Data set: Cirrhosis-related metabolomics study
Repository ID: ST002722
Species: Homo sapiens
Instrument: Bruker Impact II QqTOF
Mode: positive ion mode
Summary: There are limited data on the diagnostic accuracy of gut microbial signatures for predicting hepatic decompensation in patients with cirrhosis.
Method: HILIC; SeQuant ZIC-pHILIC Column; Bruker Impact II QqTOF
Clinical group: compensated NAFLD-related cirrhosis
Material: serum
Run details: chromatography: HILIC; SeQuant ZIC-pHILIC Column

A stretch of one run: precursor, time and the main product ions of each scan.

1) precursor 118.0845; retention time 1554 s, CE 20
idx	M/Z	INTENSITY
1	118.086	100

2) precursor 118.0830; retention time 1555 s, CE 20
idx	M/Z	INTENSITY
1	118.086	100

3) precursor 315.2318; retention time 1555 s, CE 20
idx	M/Z	INTENSITY
1	315.233	100

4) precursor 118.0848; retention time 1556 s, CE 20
idx	M/Z	INTENSITY
1	118.086	100

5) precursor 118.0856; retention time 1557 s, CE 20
idx	M/Z	INTENSITY
1	118.085	100

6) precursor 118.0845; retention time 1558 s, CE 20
idx	M/Z	INTENSITY
1	118.084	100

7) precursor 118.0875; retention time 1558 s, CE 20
idx	M/Z	INTENSITY
1	118.086	100

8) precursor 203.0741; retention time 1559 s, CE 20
idx	M/Z	INTENSITY
1	101.008	100
2	119.019	98

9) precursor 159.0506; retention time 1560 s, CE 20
idx	M/Z	INTENSITY
1	98.975	100

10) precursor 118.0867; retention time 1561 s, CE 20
idx	M/Z	INTENSITY
1	118.086	100

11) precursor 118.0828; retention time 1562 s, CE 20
idx	M/Z	INTENSITY
1	118.086	100

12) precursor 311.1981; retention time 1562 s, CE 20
idx	M/Z	INTENSITY
1	311.200	100

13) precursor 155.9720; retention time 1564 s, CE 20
idx	M/Z	INTENSITY
1	98.975	100

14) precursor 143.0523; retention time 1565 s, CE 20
idx	M/Z	INTENSITY
1	83.021	100

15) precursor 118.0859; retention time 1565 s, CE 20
idx	M/Z	INTENSITY
1	118.085	100

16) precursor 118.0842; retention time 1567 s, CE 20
idx	M/Z	INTENSITY
1	118.086	100

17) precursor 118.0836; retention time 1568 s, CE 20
idx	M/Z	INTENSITY
1	118.087	100

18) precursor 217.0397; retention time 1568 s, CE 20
idx	M/Z	INTENSITY
1	98.975	100
2	116.985	39

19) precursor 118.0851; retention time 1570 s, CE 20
idx	M/Z	INTENSITY
1	118.086	100

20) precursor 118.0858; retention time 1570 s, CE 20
idx	M/Z	INTENSITY
1	118.086	100

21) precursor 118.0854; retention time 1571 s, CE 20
idx	M/Z	INTENSITY
1	118.085	100

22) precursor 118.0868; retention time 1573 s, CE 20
idx	M/Z	INTENSITY
1	118.085	100

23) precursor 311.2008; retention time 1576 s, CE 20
idx	M/Z	INTENSITY
1	311.199	100

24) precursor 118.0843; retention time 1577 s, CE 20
idx	M/Z	INTENSITY
1	118.086	100

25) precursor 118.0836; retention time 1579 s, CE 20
idx	M/Z	INTENSITY
1	118.085	100

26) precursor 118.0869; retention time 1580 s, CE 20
idx	M/Z	INTENSITY
1	118.086	100

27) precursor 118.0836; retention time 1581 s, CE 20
idx	M/Z	INTENSITY
1	118.086	100

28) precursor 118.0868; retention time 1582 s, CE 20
idx	M/Z	INTENSITY
1	118.086	100

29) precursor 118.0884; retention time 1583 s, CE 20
idx	M/Z	INTENSITY
1	118.086	100

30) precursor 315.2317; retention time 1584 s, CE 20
idx	M/Z	INTENSITY
1	315.234	100

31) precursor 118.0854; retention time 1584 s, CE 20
idx	M/Z	INTENSITY
1	118.086	100

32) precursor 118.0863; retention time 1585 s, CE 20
idx	M/Z	INTENSITY
1	118.086	100

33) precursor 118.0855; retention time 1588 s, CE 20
idx	M/Z	INTENSITY
1	118.086	100

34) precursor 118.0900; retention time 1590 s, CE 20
idx	M/Z	INTENSITY
1	118.086	100

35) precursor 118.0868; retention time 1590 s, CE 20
idx	M/Z	INTENSITY
1	118.085	100

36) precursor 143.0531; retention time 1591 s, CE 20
idx	M/Z	INTENSITY
1	83.021	100

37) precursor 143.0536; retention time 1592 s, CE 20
idx	M/Z	INTENSITY
1	83.022	100

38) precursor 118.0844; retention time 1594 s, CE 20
idx	M/Z	INTENSITY
1	118.086	100

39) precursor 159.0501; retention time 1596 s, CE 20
idx	M/Z	INTENSITY
1	98.976	100

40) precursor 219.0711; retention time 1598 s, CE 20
idx	M/Z	INTENSITY
1	98.975	100

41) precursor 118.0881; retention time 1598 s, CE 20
idx	M/Z	INTENSITY
1	118.087	100

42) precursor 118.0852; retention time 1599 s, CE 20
idx	M/Z	INTENSITY
1	118.086	100

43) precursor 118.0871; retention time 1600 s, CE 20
idx	M/Z	INTENSITY
1	118.085	100

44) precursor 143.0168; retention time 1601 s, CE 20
idx	M/Z	INTENSITY
1	83.021	100

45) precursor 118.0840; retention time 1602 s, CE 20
idx	M/Z	INTENSITY
1	118.086	100

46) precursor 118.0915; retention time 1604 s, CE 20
idx	M/Z	INTENSITY
1	118.086	100

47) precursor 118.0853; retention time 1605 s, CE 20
idx	M/Z	INTENSITY
1	118.085	100

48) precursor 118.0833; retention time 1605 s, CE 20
idx	M/Z	INTENSITY
1	118.085	100

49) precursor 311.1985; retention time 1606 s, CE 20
idx	M/Z	INTENSITY
1	311.199	100

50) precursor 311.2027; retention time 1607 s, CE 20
idx	M/Z	INTENSITY
1	311.201	100

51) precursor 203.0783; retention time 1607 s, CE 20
idx	M/Z	INTENSITY
1	101.008	100
2	119.018	74
